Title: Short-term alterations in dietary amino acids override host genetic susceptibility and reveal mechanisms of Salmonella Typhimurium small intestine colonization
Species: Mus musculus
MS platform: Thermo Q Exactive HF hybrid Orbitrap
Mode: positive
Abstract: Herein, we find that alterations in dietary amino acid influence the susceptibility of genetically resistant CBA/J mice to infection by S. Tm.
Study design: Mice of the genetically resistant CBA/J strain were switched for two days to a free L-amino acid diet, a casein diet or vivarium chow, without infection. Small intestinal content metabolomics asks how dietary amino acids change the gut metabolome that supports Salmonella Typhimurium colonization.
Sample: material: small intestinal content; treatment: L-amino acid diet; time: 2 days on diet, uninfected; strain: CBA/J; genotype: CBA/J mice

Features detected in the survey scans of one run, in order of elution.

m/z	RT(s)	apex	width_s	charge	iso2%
127.050	404	5.3e5	8	-	-
368.073	405	1.2e6	5	-	-
136.062	405	2.2e6	6	1	-
691.175	405	1.9e6	4	1	5
534.340	405	1.5e6	5	1	-
143.082	405	5.5e5	4	-	-
488.271	405	5.6e5	7	-	-
136.062	405	1.9e6	2	1	-
201.984	406	2.0e6	1	-	-
474.282	406	1.3e6	4	1	-
872.413	406	1.1e6	5	2	-
435.271	406	1.1e6	5	-	-
347.088	406	5.6e5	7	-	-
148.043	406	7.7e5	5	-	-
284.160	407	2.5e6	12	-	-
262.148	407	1.6e6	6	1	-
489.267	407	1.3e6	5	-	-
752.437	407	6.6e5	4	-	-
361.208	407	5.7e5	7	-	-
1033.523	407	5.2e5	5	1	21
429.234	408	5.4e5	5	1	-
347.192	408	7.7e5	11	1	-
294.146	408	1.1e6	4	-	-
247.129	409	2.8e6	12	1	-
294.146	409	1.1e6	1	-	-
559.309	409	1.7e6	5	1	5
120.011	410	1.1e6	3	-	-
691.352	410	8.1e5	5	1	-
430.266	410	5.5e5	5	1	-
617.278	410	5.3e5	6	-	-
294.147	410	7.5e5	3	1	-
811.977	410	5.4e5	3	-	-
258.145	410	8.2e5	6	-	-
323.004	410	6.7e5	4	-	-
219.011	411	1.8e6	5	-	-
294.164	411	5.1e5	4	-	-
74.096	411	3.6e6	26	-	-
114.055	411	8.0e5	14	-	-
616.819	411	6.1e5	4	2	-
176.092	411	6.3e5	6	-	-
266.069	412	6.6e5	5	-	-
247.140	412	2.5e6	4	1	-
294.101	412	2.1e6	9	1	5
797.452	412	7.5e5	5	-	-
530.282	413	1.7e6	6	-	-
449.206	413	1.5e6	5	1	-
260.161	413	3.4e6	5	1	-
402.235	414	7.2e5	5	-	-
116.071	414	1.1e6	6	-	-
240.036	414	1.1e6	5	-	-
678.294	414	5.9e5	5	1	-
342.130	414	1.3e6	6	1	-
398.141	414	5.9e5	5	1	-
661.267	415	1.1e6	4	1	-
317.182	415	8.9e5	8	-	-
458.308	415	2.7e6	5	1	-
276.155	415	1.3e6	12	1	-
229.118	415	1.0e6	5	1	-
322.213	415	2.0e6	4	1	-
281.113	415	9.1e5	4	1	-
239.103	416	2.7e6	4	1	-
510.304	416	2.0e6	4	1	4
246.145	416	1.8e6	6	1	-
373.281	416	9.9e5	4	-	-
331.197	416	5.3e5	5	1	-
430.302	416	1.3e6	4	1	-
348.176	416	8.7e5	5	1	-
334.093	417	7.5e5	5	1	-
391.219	417	7.7e5	5	1	-
520.244	417	9.8e5	4	1	-
354.213	417	8.7e5	5	1	-
401.287	417	3.2e6	5	1	-
407.265	418	1.1e6	5	1	-
333.177	418	5.9e5	5	1	-
253.166	419	1.1e6	9	-	-
219.134	419	2.2e6	6	1	-
133.074	420	2.6e6	2	-	-
290.171	420	2.3e6	6	1	-
154.059	420	1.2e6	2	-	-
389.203	420	9.7e5	5	-	-
147.044	420	7.0e5	7	-	-
421.240	420	6.0e5	5	1	-
217.130	420	2.6e6	6	-	-
275.175	421	7.9e5	6	1	-
136.048	421	8.2e5	5	-	-
697.249	421	6.9e5	4	1	11
731.393	421	5.7e5	7	-	-
320.181	421	5.5e5	4	-	-
114.066	421	1.2e6	4	1	-
525.285	421	1.2e6	3	-	-
724.918	421	7.9e5	4	2	-
131.693	421	7.6e5	7	-	-
154.059	421	1.4e6	4	-	-
318.166	421	1.0e6	7	-	-
132.462	421	7.3e5	7	-	-
455.240	421	7.1e5	6	-	-
688.382	421	6.9e5	5	2	-
133.074	422	3.4e6	3	1	-
285.128	422	5.5e5	4	-	-
724.417	422	1.1e6	4	1	-
375.187	422	2.5e6	5	1	-
74.096	422	3.5e6	4	-	-
74.096	423	3.2e6	1	-	-
264.143	423	6.4e5	5	-	-
198.089	423	2.0e6	2	-	-
205.118	424	1.4e6	6	-	-
685.461	424	9.3e5	4	1	-
198.124	424	6.5e5	5	-	-
804.498	424	6.2e5	4	1	-
91.059	424	1.6e6	2	-	-
978.558	424	9.7e5	5	1	-
443.181	425	7.5e5	6	1	-
979.059	425	5.2e5	6	1	-
110.027	425	9.8e5	6	-	-
387.271	425	7.3e5	5	1	-
246.145	425	6.8e5	5	1	-
978.056	425	8.3e5	5	-	-
411.209	426	1.2e6	4	-	-
118.086	426	1.1e6	45	-	-
569.402	426	7.0e5	5	1	-
343.198	426	5.9e5	6	-	-
951.021	426	5.7e5	3	1	-
521.806	426	1.6e6	5	2	-
254.111	426	5.9e5	4	-	-
550.251	426	5.8e5	5	-	-
232.129	426	2.9e6	5	1	-
471.256	426	1.5e6	5	-	-
695.396	426	7.6e5	4	2	-
1042.604	426	7.4e5	5	1	19
460.240	426	7.2e5	6	1	-
258.145	426	5.4e5	7	-	-
556.155	427	2.3e6	5	1	7
334.093	427	1.3e6	11	1	-
435.271	427	1.2e6	5	-	-
705.429	427	8.2e5	4	1	-
951.522	427	5.3e5	4	2	-
461.224	427	5.3e5	7	-	-
189.123	427	2.9e6	1	-	-
554.301	427	8.4e5	4	1	17
331.197	427	7.6e5	8	-	-
644.336	427	8.7e5	4	1	-
492.239	427	5.9e5	4	-	-
619.360	427	5.9e5	4	1	-
269.124	428	7.8e5	4	-	-
132.066	428	7.2e5	4	-	-
294.101	428	2.7e6	11	-	-
402.235	428	1.3e6	4	1	-
343.169	428	1.1e6	6	1	-
314.107	428	8.5e5	11	1	-
737.420	428	5.7e5	4	-	-
280.130	428	5.4e5	3	-	-
401.312	428	1.6e6	5	1	-
788.415	428	5.8e5	4	-	-
348.053	428	5.7e5	4	-	-
444.318	429	7.3e5	5	-	-
840.519	429	1.9e6	5	1	11
393.250	429	1.0e6	4	1	-
621.298	429	8.5e5	7	1	-
314.171	429	7.3e5	16	-	-
280.130	429	5.8e5	3	-	-
662.398	429	2.9e6	4	1	-
311.124	429	1.1e6	5	-	-
655.866	429	1.0e6	4	2	-
247.129	429	9.3e5	5	1	-
179.049	429	6.4e5	5	-	-
420.763	429	5.7e5	5	-	-
851.711	430	7.2e5	5	-	-
342.156	430	3.4e6	5	1	-
259.005	430	8.1e5	5	-	-
331.703	430	6.5e5	5	2	-
623.388	430	6.1e5	5	1	-
678.418	430	1.5e6	5	1	8
709.940	430	1.3e6	4	2	-
851.460	430	8.7e5	5	1	-
347.192	430	7.6e5	13	1	-
357.213	430	7.1e5	6	1	-
373.281	431	2.6e6	5	1	-
430.303	431	1.9e6	6	1	-
288.155	431	1.1e6	12	-	-
851.961	431	5.8e5	5	-	-
614.852	431	6.2e5	6	1	-
303.166	431	2.1e6	5	1	-
198.087	432	2.4e6	5	-	-
294.218	432	2.1e6	6	-	-
700.460	432	6.6e5	7	1	-
303.145	432	2.4e6	5	-	-
449.224	433	1.9e6	5	-	-
348.177	433	1.6e6	6	-	-
173.092	433	1.3e6	1	-	-
304.150	433	8.7e5	7	1	-
74.096	434	3.6e6	9	-	-
169.097	434	1.2e6	3	-	-
407.265	434	9.5e5	9	1	-
330.166	434	8.2e5	7	1	-
771.472	434	6.0e5	4	1	-
203.114	435	6.4e5	6	-	-
74.096	435	3.6e6	2	-	-
129.066	436	8.2e5	5	-	-
173.092	436	3.0e6	5	1	-
260.161	436	2.0e6	5	1	-
